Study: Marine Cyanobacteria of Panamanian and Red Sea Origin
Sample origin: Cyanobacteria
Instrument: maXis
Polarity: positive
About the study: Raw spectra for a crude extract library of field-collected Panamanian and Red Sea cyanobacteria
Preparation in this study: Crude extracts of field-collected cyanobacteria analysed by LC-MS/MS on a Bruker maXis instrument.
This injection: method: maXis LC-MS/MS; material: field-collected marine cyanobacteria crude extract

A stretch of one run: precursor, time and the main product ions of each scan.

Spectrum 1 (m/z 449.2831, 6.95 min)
[449.288=1.00 | 421.249=0.04 | 100.110=0.03 | 440.802=0.03 | 447.291=0.03 | 406.224=0.03 | 156.080=0.02 | 337.160=0.02 | 420.243=0.02 | 285.164=0.02 | 337.242=0.02 | 207.123=0.02 | 223.159=0.02 | 341.736=0.02 | 436.217=0.02 | 97.970=0.02 | 58.065=0.02 | 142.058=0.02 | 128.078=0.01 | 366.222=0.01 | 111.040=0.01 | 422.255=0.01 | 198.104=0.01 | 377.200=0.01 | 215.089=0.01 | 329.193=0.01 | 407.230=0.01 | 417.730=0.01]

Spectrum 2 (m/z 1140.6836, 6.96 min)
[1140.697=1.00 | 1138.745=0.26 | 1094.652=0.21 | 1078.677=0.18 | 1096.651=0.16 | 1095.660=0.14 | 1079.700=0.11 | 1138.645=0.09 | 547.843=0.08 | 464.796=0.07 | 1080.685=0.07 | 1038.654=0.06 | 1137.639=0.06 | 591.369=0.06 | 616.332=0.05 | 677.387=0.05 | 936.587=0.05 | 1040.644=0.05]

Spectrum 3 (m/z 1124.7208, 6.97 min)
[1124.730=1.00 | 412.278=0.05 | 413.280=0.02 | 1094.644=0.02 | 579.390=0.02 | 1122.687=0.02 | 1121.695=0.02 | 186.114=0.02 | 338.253=0.02 | 570.852=0.02 | 713.464=0.02 | 826.561=0.01 | 1078.697=0.01 | 600.374=0.01 | 1102.744=0.01 | 1104.820=0.01 | 1103.734=0.01 | 296.197=0.01 | 749.514=0.01 | 549.336=0.01 | 1025.666=0.01 | 771.495=0.01 | 1120.673=0.01 | 662.413=0.01 | 750.517=0.01 | 1095.668=0.01 | 1079.692=0.01 | 300.216=0.01]

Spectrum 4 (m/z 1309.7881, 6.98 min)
[1309.798=1.00 | 1224.723=0.08 | 1305.820=0.04 | 536.339=0.04 | 1225.762=0.04 | 1304.849=0.04 | 1094.653=0.03 | 390.238=0.03]

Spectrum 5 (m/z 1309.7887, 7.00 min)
[1309.801=1.00 | 548.830=0.09 | 183.101=0.09 | 1306.821=0.08 | 549.823=0.06 | 1304.802=0.05 | 1277.752=0.05 | 1224.758=0.04]

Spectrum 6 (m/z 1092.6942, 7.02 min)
[1092.707=1.00 | 571.358=0.17 | 547.832=0.13 | 1090.722=0.10 | 412.280=0.09 | 1057.703=0.08 | 735.490=0.08 | 581.407=0.07 | 589.815=0.07 | 562.883=0.07 | 413.284=0.06 | 540.827=0.06 | 1056.707=0.06 | 920.668=0.06 | 570.859=0.06 | 580.406=0.06 | 398.269=0.05 | 548.341=0.05 | 919.622=0.05 | 1090.635=0.05]

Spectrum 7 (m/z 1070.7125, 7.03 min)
[1056.707=1.00 | 1057.709=0.66 | 395.265=0.46 | 547.831=0.36 | 662.449=0.28 | 549.361=0.26 | 548.329=0.24 | 1070.719=0.19 | 409.281=0.17 | 1058.713=0.16 | 663.452=0.15 | 267.171=0.15 | 1067.694=0.15 | 396.272=0.14 | 282.180=0.13 | 296.195=0.12 | 775.527=0.11 | 1066.688=0.10 | 298.213=0.10 | 422.301=0.09 | 621.428=0.09 | 410.285=0.08 | 283.203=0.08 | 268.175=0.07 | 183.113=0.07 | 213.160=0.07 | 508.348=0.07 | 1068.682=0.07]

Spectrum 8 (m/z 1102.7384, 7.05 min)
[412.280=1.00 | 398.267=0.37 | 413.281=0.29 | 186.112=0.26 | 578.392=0.20 | 749.515=0.20 | 750.518=0.15 | 592.405=0.13 | 1102.750=0.13 | 299.196=0.11 | 691.468=0.11 | 579.393=0.09 | 225.164=0.09 | 414.286=0.08 | 570.848=0.07 | 692.474=0.07 | 156.102=0.06 | 338.243=0.06 | 705.485=0.06 | 285.181=0.06 | 547.826=0.06 | 525.365=0.06 | 693.464=0.06 | 933.644=0.06 | 905.603=0.05 | 593.403=0.05 | 694.459=0.05 | 399.265=0.05]

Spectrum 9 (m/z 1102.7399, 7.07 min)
[412.282=1.00 | 186.112=0.40 | 398.266=0.35 | 413.284=0.30 | 578.390=0.14 | 749.517=0.13 | 1102.749=0.10 | 693.459=0.10 | 579.391=0.10 | 525.367=0.08 | 399.266=0.08 | 299.195=0.08 | 414.290=0.07 | 691.483=0.07 | 694.464=0.07 | 156.101=0.07 | 548.333=0.07 | 281.185=0.07 | 571.351=0.07 | 338.244=0.07 | 225.156=0.06 | 592.406=0.06 | 692.474=0.06 | 1100.723=0.06 | 622.423=0.06 | 395.269=0.05 | 593.406=0.05 | 187.117=0.05]

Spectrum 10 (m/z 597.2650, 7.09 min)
[565.244=1.00 | 597.267=0.45 | 386.187=0.44 | 566.246=0.35 | 372.170=0.24 | 414.181=0.23 | 297.122=0.19 | 388.198=0.19 | 415.175=0.16 | 537.242=0.16 | 253.130=0.16 | 211.123=0.16 | 432.194=0.15 | 567.247=0.14 | 178.046=0.12 | 433.203=0.11 | 171.114=0.11 | 505.220=0.11 | 345.182=0.10 | 595.282=0.10 | 281.121=0.09 | 184.112=0.09 | 412.168=0.09 | 344.177=0.09 | 539.257=0.09 | 149.133=0.08 | 230.130=0.08 | 387.193=0.08]

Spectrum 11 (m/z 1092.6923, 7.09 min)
[1092.699=1.00 | 547.822=0.07 | 548.332=0.07 | 296.189=0.06 | 412.276=0.06 | 570.372=0.05 | 565.369=0.05 | 570.848=0.05 | 409.290=0.04 | 558.309=0.04 | 410.287=0.04 | 564.799=0.04 | 571.862=0.04 | 571.357=0.03 | 1071.708=0.03]

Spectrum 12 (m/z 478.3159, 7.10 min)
[478.322=1.00 | 434.255=0.14 | 290.138=0.08 | 399.323=0.07 | 287.178=0.07 | 169.124=0.07 | 475.319=0.06 | 381.313=0.05]

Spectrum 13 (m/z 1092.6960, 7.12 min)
[1092.704=1.00 | 548.333=0.07 | 570.853=0.06 | 564.316=0.04 | 539.850=0.04 | 186.117=0.04 | 441.290=0.04 | 562.874=0.04 | 321.085=0.04 | 569.332=0.04 | 360.180=0.04 | 557.820=0.04 | 1071.714=0.03 | 488.834=0.03 | 395.264=0.03 | 571.369=0.03 | 562.811=0.03 | 579.396=0.03 | 299.200=0.03 | 563.819=0.03 | 412.285=0.03 | 547.833=0.03 | 1091.194=0.03 | 409.297=0.03 | 571.846=0.02 | 281.181=0.02]

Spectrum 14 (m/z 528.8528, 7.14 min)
[528.857=1.00 | 472.315=0.52 | 213.159=0.40 | 168.102=0.24 | 472.817=0.22 | 142.085=0.20 | 422.779=0.20 | 296.197=0.19 | 283.200=0.14 | 395.265=0.14 | 267.169=0.14 | 473.322=0.14 | 114.090=0.14 | 436.281=0.14 | 186.110=0.14 | 211.144=0.13 | 275.185=0.12 | 479.324=0.11 | 114.054=0.10 | 396.278=0.10 | 242.139=0.09 | 282.179=0.09 | 183.152=0.08 | 423.283=0.08 | 198.140=0.08 | 297.199=0.08 | 298.211=0.08 | 183.113=0.07]

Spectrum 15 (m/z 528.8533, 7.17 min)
[528.855=1.00 | 213.160=0.32 | 472.315=0.27 | 472.819=0.23 | 296.196=0.20 | 168.103=0.16 | 267.171=0.11 | 395.265=0.10 | 282.181=0.10 | 183.113=0.09 | 114.054=0.09 | 183.150=0.09 | 422.783=0.09 | 283.199=0.09 | 211.143=0.09 | 114.091=0.08 | 142.083=0.08 | 473.325=0.08 | 479.322=0.07 | 366.238=0.07 | 423.279=0.07 | 298.212=0.07 | 235.133=0.07 | 436.280=0.07 | 227.175=0.06 | 169.106=0.06 | 242.137=0.06 | 186.111=0.05]

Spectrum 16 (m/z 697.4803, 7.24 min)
[697.486=1.00 | 667.469=0.04 | 568.262=0.03 | 694.502=0.02 | 665.440=0.02 | 547.831=0.02 | 331.231=0.02 | 221.149=0.02 | 156.135=0.02 | 186.110=0.02 | 163.112=0.02 | 458.288=0.02 | 541.132=0.02 | 548.329=0.02 | 100.114=0.02 | 205.161=0.02 | 383.685=0.02 | 232.124=0.02 | 673.375=0.02 | 95.086=0.02 | 146.103=0.02 | 623.872=0.02 | 109.067=0.02 | 239.183=0.02 | 130.089=0.01 | 666.378=0.01 | 669.487=0.01 | 171.117=0.01]

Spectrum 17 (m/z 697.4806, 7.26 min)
[697.485=1.00 | 567.264=0.03 | 196.130=0.03 | 667.473=0.02 | 279.199=0.02 | 369.252=0.02 | 305.211=0.02 | 547.822=0.02 | 695.496=0.02 | 342.011=0.02 | 668.488=0.02 | 666.452=0.02 | 484.345=0.02 | 399.279=0.02 | 563.244=0.02 | 202.130=0.01 | 666.902=0.01 | 398.732=0.01 | 253.116=0.01 | 367.212=0.01 | 485.360=0.01 | 332.227=0.01 | 472.310=0.01 | 665.465=0.01 | 401.294=0.01 | 669.480=0.01 | 357.229=0.01 | 137.097=0.01]

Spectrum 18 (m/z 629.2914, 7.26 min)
[597.269=1.00 | 629.295=0.68 | 432.193=0.46 | 414.181=0.40 | 386.185=0.40 | 184.098=0.30 | 210.074=0.23 | 599.274=0.20 | 598.270=0.19 | 281.093=0.19 | 388.194=0.18 | 311.139=0.16 | 357.153=0.15 | 372.173=0.15 | 433.193=0.15 | 567.226=0.14 | 371.160=0.13 | 281.124=0.13 | 415.179=0.13 | 568.227=0.12 | 344.172=0.12 | 237.141=0.11 | 373.163=0.11 | 565.237=0.11 | 581.242=0.10 | 253.134=0.10 | 399.152=0.09 | 211.081=0.09]

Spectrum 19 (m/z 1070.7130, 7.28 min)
[1056.707=1.00 | 1070.724=0.87 | 1057.711=0.77 | 547.829=0.58 | 395.266=0.52 | 662.450=0.43 | 549.364=0.34 | 548.330=0.29 | 1058.707=0.24 | 282.181=0.22 | 283.198=0.22 | 409.280=0.22 | 156.102=0.21 | 296.196=0.20 | 775.526=0.20 | 663.452=0.18 | 168.102=0.17 | 281.185=0.14 | 410.284=0.12 | 267.169=0.12 | 508.345=0.12 | 183.112=0.11 | 312.231=0.11 | 114.055=0.11 | 398.265=0.11 | 298.211=0.11 | 550.365=0.10 | 1067.690=0.10]

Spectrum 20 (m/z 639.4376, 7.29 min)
[639.443=1.00 | 592.887=0.35 | 100.113=0.29 | 628.397=0.15 | 440.791=0.14 | 593.378=0.14 | 576.867=0.11 | 184.094=0.11 | 216.124=0.11 | 504.339=0.11 | 476.314=0.11 | 555.870=0.10 | 308.196=0.10 | 268.178=0.09 | 408.253=0.09 | 567.376=0.09 | 169.124=0.08 | 325.705=0.08 | 326.240=0.08 | 376.225=0.08 | 105.069=0.08 | 181.099=0.08 | 186.113=0.08 | 577.366=0.08 | 156.103=0.07 | 199.144=0.07 | 284.186=0.07 | 539.863=0.07]

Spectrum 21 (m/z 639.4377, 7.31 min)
[639.438=1.00 | 592.879=0.33 | 100.111=0.27 | 440.792=0.14 | 628.413=0.12 | 184.099=0.10 | 606.397=0.10 | 438.294=0.09 | 567.372=0.09 | 593.379=0.09 | 216.119=0.08 | 419.296=0.08 | 273.185=0.08 | 239.180=0.08 | 161.095=0.08 | 409.270=0.08 | 576.871=0.08 | 493.357=0.07 | 610.445=0.07 | 293.190=0.07 | 576.834=0.07 | 137.093=0.07 | 189.129=0.07 | 203.142=0.06 | 451.319=0.06 | 637.447=0.06 | 347.239=0.06 | 504.332=0.06]

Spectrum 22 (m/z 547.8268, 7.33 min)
[547.831=1.00 | 168.101=0.07 | 392.737=0.07 | 196.131=0.05 | 534.337=0.04 | 469.272=0.04 | 343.205=0.03 | 469.773=0.03 | 533.828=0.03 | 140.106=0.03 | 490.790=0.02 | 201.123=0.02 | 267.164=0.02 | 393.237=0.02 | 169.110=0.02 | 414.748=0.02 | 507.314=0.02 | 422.261=0.02 | 544.425=0.02 | 401.742=0.02 | 523.271=0.02 | 534.832=0.02 | 421.763=0.02 | 470.278=0.02 | 197.136=0.02 | 330.705=0.02 | 183.151=0.01 | 415.753=0.01]

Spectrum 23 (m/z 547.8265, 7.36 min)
[547.831=1.00 | 196.132=0.07 | 168.102=0.05 | 392.737=0.04 | 469.280=0.02 | 506.293=0.02 | 343.202=0.02 | 343.703=0.02 | 393.240=0.02 | 469.775=0.02 | 533.835=0.02 | 507.304=0.02 | 414.752=0.02 | 356.707=0.02 | 415.759=0.02 | 463.280=0.02 | 412.290=0.01 | 506.814=0.01 | 416.238=0.01 | 539.847=0.01 | 183.146=0.01 | 505.829=0.01 | 384.725=0.01 | 359.195=0.01 | 421.254=0.01 | 441.275=0.01 | 140.108=0.01 | 189.979=0.01]

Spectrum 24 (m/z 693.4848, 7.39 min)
[169.120=1.00 | 483.344=0.62 | 451.318=0.55 | 643.480=0.55 | 419.297=0.54 | 111.079=0.52 | 693.481=0.52 | 137.099=0.51 | 515.373=0.48 | 239.170=0.47 | 667.471=0.45 | 611.453=0.41 | 331.232=0.41 | 547.401=0.41 | 223.860=0.39 | 391.294=0.38 | 528.849=0.38 | 348.177=0.35 | 189.146=0.35 | 361.692=0.35 | 588.869=0.35 | 241.160=0.34 | 211.141=0.32 | 357.236=0.32 | 305.213=0.31 | 183.146=0.30 | 165.124=0.29 | 510.353=0.28]

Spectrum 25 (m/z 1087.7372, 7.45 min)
[1070.722=1.00 | 1071.725=0.69 | 554.842=0.64 | 225.160=0.31 | 555.344=0.30 | 1072.724=0.29 | 409.285=0.24 | 451.317=0.23 | 156.101=0.23 | 555.842=0.22 | 549.365=0.21 | 547.831=0.20 | 676.474=0.20 | 1084.735=0.19 | 1073.748=0.16 | 281.187=0.15 | 548.326=0.15 | 663.444=0.14 | 562.827=0.14 | 557.323=0.14 | 1085.719=0.13 | 1082.696=0.13 | 556.819=0.13 | 858.562=0.12 | 467.324=0.11 | 410.297=0.11 | 437.309=0.11 | 662.449=0.11]

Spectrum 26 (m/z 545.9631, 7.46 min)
[143.064=1.00 | 187.980=0.81 | 392.735=0.69 | 545.969=0.65 | 112.021=0.60 | 543.978=0.55 | 189.977=0.51 | 393.226=0.48 | 168.101=0.46 | 196.136=0.38 | 490.306=0.36 | 249.123=0.34 | 393.738=0.34 | 338.245=0.31 | 227.171=0.31 | 529.374=0.31 | 291.228=0.31 | 342.687=0.28 | 357.210=0.26 | 144.176=0.25 | 404.942=0.25 | 354.170=0.24 | 241.100=0.24 | 497.314=0.24 | 309.684=0.23 | 322.202=0.23 | 434.222=0.23 | 406.136=0.23]

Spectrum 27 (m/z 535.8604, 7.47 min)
[535.861=1.00 | 142.085=0.49 | 185.127=0.29 | 479.324=0.28 | 168.102=0.24 | 479.826=0.20 | 227.175=0.19 | 197.127=0.18 | 183.146=0.18 | 312.226=0.17 | 213.155=0.16 | 283.199=0.16 | 211.144=0.15 | 324.227=0.14 | 128.105=0.14 | 114.089=0.13 | 156.102=0.12 | 395.258=0.12 | 338.241=0.11 | 423.292=0.11 | 436.273=0.11 | 444.317=0.11 | 281.191=0.10 | 169.133=0.10 | 182.117=0.09 | 500.346=0.09 | 422.779=0.09 | 480.328=0.09]

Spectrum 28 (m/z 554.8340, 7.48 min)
[554.836=1.00 | 412.282=0.27 | 186.111=0.19 | 552.267=0.18 | 551.359=0.12 | 413.279=0.12 | 552.357=0.12 | 168.101=0.11 | 156.102=0.10 | 551.262=0.09 | 140.105=0.08 | 398.268=0.07 | 553.265=0.07 | 114.091=0.07 | 338.244=0.06 | 364.220=0.06 | 183.150=0.05 | 285.217=0.05 | 245.187=0.05 | 522.373=0.05 | 399.745=0.05 | 169.106=0.05 | 299.194=0.05 | 351.718=0.04 | 551.909=0.04 | 209.085=0.04 | 142.084=0.04 | 196.130=0.04]

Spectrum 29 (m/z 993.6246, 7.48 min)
[993.633=1.00 | 555.336=0.07 | 546.860=0.07 | 623.796=0.07 | 565.135=0.07 | 243.108=0.06 | 991.656=0.05 | 443.333=0.05 | 438.305=0.05 | 412.296=0.05 | 608.398=0.05]

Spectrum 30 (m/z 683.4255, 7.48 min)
[683.433=1.00 | 642.180=0.13 | 519.180=0.10 | 469.213=0.10 | 663.194=0.09 | 659.195=0.09 | 681.236=0.09 | 641.197=0.08 | 612.335=0.08 | 537.169=0.08 | 554.179=0.08 | 528.945=0.08 | 574.306=0.08 | 449.302=0.07 | 680.476=0.06 | 163.123=0.06 | 481.230=0.06 | 448.293=0.06 | 538.178=0.05 | 653.257=0.05]

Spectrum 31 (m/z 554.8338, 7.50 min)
[554.839=1.00 | 412.278=0.19 | 552.358=0.18 | 551.356=0.18 | 186.113=0.17 | 552.266=0.17 | 551.265=0.10 | 168.101=0.08 | 364.224=0.08 | 211.142=0.07 | 140.104=0.07 | 156.102=0.06 | 413.290=0.06 | 227.197=0.06 | 296.197=0.05 | 400.236=0.05 | 337.199=0.05 | 339.242=0.05 | 338.239=0.05 | 553.273=0.05 | 225.162=0.05 | 469.778=0.04 | 537.289=0.04 | 336.709=0.04 | 158.117=0.04 | 540.841=0.04 | 281.187=0.04 | 518.813=0.04]

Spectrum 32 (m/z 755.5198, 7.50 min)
[755.524=1.00 | 298.237=0.21 | 629.426=0.18 | 171.139=0.10 | 630.430=0.08 | 172.141=0.06 | 139.112=0.05 | 111.083=0.05 | 725.513=0.05 | 510.390=0.05 | 726.511=0.05 | 173.127=0.04 | 291.174=0.04 | 270.245=0.04 | 100.111=0.04 | 723.468=0.04 | 722.482=0.04 | 170.126=0.03 | 421.296=0.03 | 724.491=0.03 | 118.051=0.03 | 414.276=0.03 | 191.113=0.03 | 221.146=0.03 | 598.351=0.03 | 163.113=0.03 | 431.283=0.03 | 225.037=0.03]

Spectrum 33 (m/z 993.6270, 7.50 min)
[993.632=1.00 | 554.842=0.13 | 316.317=0.11 | 423.901=0.09 | 650.269=0.08 | 501.192=0.07 | 589.297=0.07 | 555.340=0.07 | 547.231=0.06 | 613.165=0.05 | 515.247=0.05]

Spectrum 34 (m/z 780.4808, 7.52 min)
[780.487=1.00 | 313.155=0.02 | 563.831=0.02 | 370.174=0.02 | 493.236=0.02 | 555.345=0.02 | 139.111=0.02 | 554.840=0.02 | 462.326=0.02 | 289.247=0.02 | 119.089=0.02 | 165.102=0.02 | 352.151=0.02 | 778.366=0.02 | 483.253=0.01 | 150.104=0.01 | 167.102=0.01 | 504.268=0.01 | 462.282=0.01 | 478.315=0.01 | 183.113=0.01 | 631.447=0.01 | 526.261=0.01 | 515.310=0.01 | 283.198=0.01 | 674.385=0.01 | 697.508=0.01 | 337.245=0.01]

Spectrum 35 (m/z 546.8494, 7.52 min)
[546.855=1.00 | 529.367=0.31 | 168.100=0.18 | 536.369=0.14 | 183.154=0.13 | 523.278=0.10 | 174.975=0.10 | 191.102=0.10 | 146.067=0.09 | 357.232=0.09 | 533.244=0.09 | 282.195=0.09 | 463.210=0.09 | 398.739=0.09 | 419.238=0.09 | 511.331=0.09 | 247.206=0.09 | 297.203=0.08 | 343.211=0.08 | 368.142=0.08 | 77.905=0.08 | 388.233=0.08 | 169.107=0.08 | 279.157=0.08 | 488.352=0.08 | 499.961=0.08 | 530.374=0.08 | 535.862=0.08]

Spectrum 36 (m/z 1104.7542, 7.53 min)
[412.281=1.00 | 413.283=0.36 | 580.406=0.33 | 749.513=0.29 | 1101.732=0.29 | 1100.747=0.21 | 186.111=0.19 | 693.469=0.17 | 1104.755=0.14 | 677.467=0.14 | 570.851=0.14 | 555.842=0.13 | 571.848=0.13 | 395.269=0.11 | 312.227=0.11 | 1084.737=0.10 | 676.459=0.10 | 414.274=0.10 | 555.341=0.10 | 1102.733=0.10 | 709.514=0.10 | 283.199=0.09 | 556.343=0.09 | 693.496=0.09 | 581.404=0.09 | 409.284=0.09 | 1072.728=0.09 | 310.217=0.09]

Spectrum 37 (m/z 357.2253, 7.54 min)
[310.287=1.00 | 345.181=0.94 | 149.067=0.92 | 157.101=0.92 | 210.107=0.92 | 251.184=0.92 | 342.219=0.92 | 307.201=0.90 | 353.187=0.83 | 355.166=0.75]

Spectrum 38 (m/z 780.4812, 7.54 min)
[780.489=1.00 | 370.173=0.02 | 483.256=0.02 | 630.422=0.02 | 555.336=0.02 | 169.118=0.01 | 554.845=0.01 | 313.151=0.01 | 493.247=0.01 | 405.307=0.01 | 371.176=0.01 | 298.232=0.01 | 355.942=0.01 | 183.099=0.01 | 377.269=0.01 | 307.194=0.01 | 494.243=0.01 | 233.098=0.01 | 163.067=0.01 | 222.200=0.01 | 239.143=0.01 | 558.851=0.01 | 631.433=0.01 | 638.386=0.01 | 573.811=0.01 | 699.513=0.01 | 300.245=0.01 | 777.422=0.01]

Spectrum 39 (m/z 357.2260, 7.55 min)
[357.231=1.00 | 342.218=0.08 | 215.142=0.04 | 182.975=0.04 | 326.213=0.04 | 198.107=0.03 | 192.093=0.03 | 294.190=0.03 | 253.205=0.03 | 289.155=0.03 | 355.274=0.03 | 178.075=0.03 | 355.187=0.03 | 355.129=0.03 | 295.208=0.02 | 145.101=0.02 | 249.117=0.02]

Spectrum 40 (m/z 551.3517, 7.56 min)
[551.355=1.00 | 521.253=0.12 | 412.278=0.09 | 523.265=0.09 | 413.281=0.07 | 338.240=0.07 | 186.111=0.07 | 399.749=0.07 | 227.122=0.07 | 493.261=0.06 | 350.193=0.06 | 168.103=0.06 | 172.132=0.06 | 449.262=0.05 | 522.359=0.05 | 109.063=0.05 | 479.266=0.05 | 548.850=0.05 | 364.219=0.04 | 292.177=0.04 | 299.186=0.04 | 450.234=0.04 | 541.861=0.04 | 186.088=0.04 | 523.225=0.04 | 140.106=0.04 | 423.214=0.04 | 524.271=0.04]

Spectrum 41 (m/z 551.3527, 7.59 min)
[551.354=1.00 | 521.253=0.14 | 168.102=0.13 | 493.259=0.09 | 186.113=0.07 | 465.242=0.07 | 183.147=0.06 | 281.183=0.05 | 524.284=0.05 | 533.257=0.05 | 128.108=0.05 | 142.084=0.05 | 464.227=0.05 | 507.238=0.05 | 534.264=0.05 | 523.275=0.04 | 412.283=0.04 | 267.170=0.04 | 494.322=0.04 | 463.211=0.04 | 522.261=0.04 | 476.283=0.04 | 156.102=0.04 | 419.183=0.04 | 183.120=0.04 | 227.172=0.04 | 114.091=0.03 | 364.232=0.03]

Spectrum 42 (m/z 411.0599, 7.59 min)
[254.991=1.00 | 411.065=0.75 | 252.996=0.75 | 409.065=0.60 | 124.970=0.33 | 140.052=0.31 | 256.989=0.29 | 191.020=0.26 | 153.047=0.24 | 186.110=0.20 | 189.023=0.17 | 181.042=0.17 | 115.048=0.16 | 145.063=0.16 | 117.070=0.15 | 160.106=0.12 | 173.133=0.12 | 315.186=0.11 | 155.042=0.11 | 183.035=0.11 | 162.987=0.10 | 143.025=0.10 | 127.012=0.10 | 184.043=0.10 | 254.001=0.10 | 141.054=0.08 | 148.973=0.08 | 115.033=0.08]

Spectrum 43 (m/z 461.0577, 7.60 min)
[219.094=1.00 | 425.343=0.52 | 134.095=0.45 | 244.970=0.40 | 206.998=0.34 | 443.350=0.33 | 143.027=0.23 | 179.002=0.21 | 159.116=0.21 | 242.975=0.19 | 208.991=0.19 | 383.331=0.17 | 461.057=0.14 | 181.000=0.13 | 243.974=0.11 | 246.966=0.10 | 173.132=0.10 | 444.352=0.10 | 145.098=0.09 | 188.056=0.09 | 257.189=0.09 | 144.030=0.08 | 185.133=0.08 | 426.348=0.07 | 217.157=0.07 | 435.261=0.07 | 145.021=0.07 | 133.099=0.07]

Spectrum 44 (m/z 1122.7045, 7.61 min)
[1122.713=1.00 | 585.359=0.04 | 555.338=0.04 | 642.183=0.03 | 648.177=0.03 | 569.845=0.03 | 413.284=0.03 | 412.281=0.02 | 570.341=0.02 | 584.848=0.02 | 398.258=0.02 | 641.186=0.02 | 186.113=0.02 | 643.190=0.02 | 554.177=0.02 | 780.436=0.02 | 475.086=0.02 | 608.446=0.02 | 1104.728=0.02 | 1105.763=0.02 | 503.801=0.01 | 592.299=0.01 | 750.519=0.01 | 1120.677=0.01 | 571.343=0.01 | 554.839=0.01 | 647.165=0.01 | 649.170=0.01]

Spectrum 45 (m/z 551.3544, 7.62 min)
[551.354=1.00 | 186.110=0.09 | 201.121=0.08 | 168.100=0.07 | 227.173=0.05 | 493.258=0.05 | 114.092=0.05 | 142.085=0.05 | 412.279=0.05 | 507.231=0.05 | 338.241=0.05 | 465.246=0.04 | 521.255=0.04 | 549.331=0.04 | 158.115=0.04 | 312.188=0.04 | 494.320=0.04 | 173.126=0.04 | 523.261=0.04 | 157.103=0.04 | 463.207=0.04 | 128.106=0.03 | 281.182=0.03 | 411.230=0.03 | 421.186=0.03 | 197.162=0.03 | 296.199=0.03 | 156.101=0.03]

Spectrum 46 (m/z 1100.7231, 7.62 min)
[1100.732=1.00 | 156.102=0.40 | 395.264=0.28 | 563.378=0.22 | 412.277=0.19 | 338.243=0.19 | 676.460=0.17 | 677.466=0.16 | 450.293=0.13 | 128.105=0.13 | 451.325=0.12 | 225.159=0.12 | 281.187=0.11 | 554.835=0.11 | 283.202=0.11 | 312.191=0.11 | 227.174=0.10 | 1095.707=0.10 | 168.102=0.10 | 555.338=0.09 | 409.271=0.08 | 310.207=0.08 | 396.269=0.07 | 142.087=0.07 | 749.514=0.07 | 265.184=0.06 | 569.842=0.06 | 156.138=0.06]

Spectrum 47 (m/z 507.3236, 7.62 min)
[507.327=1.00 | 155.068=0.05 | 505.309=0.04 | 421.214=0.03 | 505.366=0.03 | 142.066=0.03 | 154.091=0.03 | 219.110=0.02 | 231.140=0.02 | 151.072=0.02 | 232.105=0.02 | 293.164=0.02 | 460.307=0.02 | 317.197=0.02 | 505.796=0.02]

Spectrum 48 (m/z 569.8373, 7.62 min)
[569.844=1.00 | 186.113=0.24 | 567.258=0.20 | 471.297=0.18 | 568.330=0.16 | 568.279=0.13 | 168.104=0.13 | 293.176=0.13 | 470.280=0.13 | 412.287=0.11 | 561.342=0.11 | 555.333=0.10 | 174.131=0.10 | 560.844=0.10 | 522.366=0.10 | 413.284=0.10 | 567.341=0.10 | 547.338=0.09 | 227.173=0.08 | 365.211=0.08 | 309.814=0.08 | 556.354=0.08 | 381.241=0.08 | 357.734=0.07 | 305.979=0.07 | 395.224=0.07 | 407.210=0.07 | 81.065=0.07]

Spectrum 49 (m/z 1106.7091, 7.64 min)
[1106.720=1.00 | 570.335=0.30 | 554.834=0.26 | 1102.742=0.22 | 555.340=0.20 | 413.285=0.20 | 412.280=0.19 | 1101.720=0.16 | 186.111=0.15 | 577.868=0.14 | 580.403=0.14 | 569.832=0.13 | 1103.740=0.13 | 156.102=0.12 | 570.856=0.12 | 396.274=0.10 | 283.194=0.10 | 225.163=0.09 | 398.267=0.09 | 555.844=0.08 | 128.110=0.08 | 582.414=0.08 | 311.210=0.07 | 562.840=0.07 | 227.175=0.07 | 1104.735=0.07 | 571.867=0.06 | 678.446=0.06]

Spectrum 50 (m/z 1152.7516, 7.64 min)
[1152.760=1.00 | 675.410=0.19 | 379.223=0.15 | 605.389=0.13 | 1108.671=0.13 | 1109.671=0.11 | 1111.680=0.11 | 1150.667=0.09 | 676.416=0.09 | 412.285=0.08 | 444.370=0.07 | 1052.693=0.07 | 631.299=0.07 | 1147.638=0.07 | 1147.697=0.07 | 881.936=0.07 | 1092.708=0.06 | 1093.720=0.06 | 1094.695=0.06 | 555.339=0.06 | 827.425=0.05 | 554.847=0.05 | 1149.741=0.05]

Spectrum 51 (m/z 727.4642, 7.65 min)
[557.364=1.00 | 723.497=0.74 | 571.376=0.71 | 558.369=0.55 | 725.491=0.46 | 499.317=0.45 | 509.339=0.42 | 724.526=0.41 | 608.900=0.40 | 171.097=0.39 | 638.953=0.39 | 564.823=0.38 | 231.779=0.37 | 555.841=0.37 | 441.275=0.36 | 573.385=0.35 | 572.370=0.32 | 215.145=0.31 | 500.319=0.31 | 443.353=0.29 | 541.365=0.29 | 724.299=0.28 | 313.271=0.25 | 465.327=0.25 | 559.391=0.25 | 695.457=0.25 | 550.241=0.24]
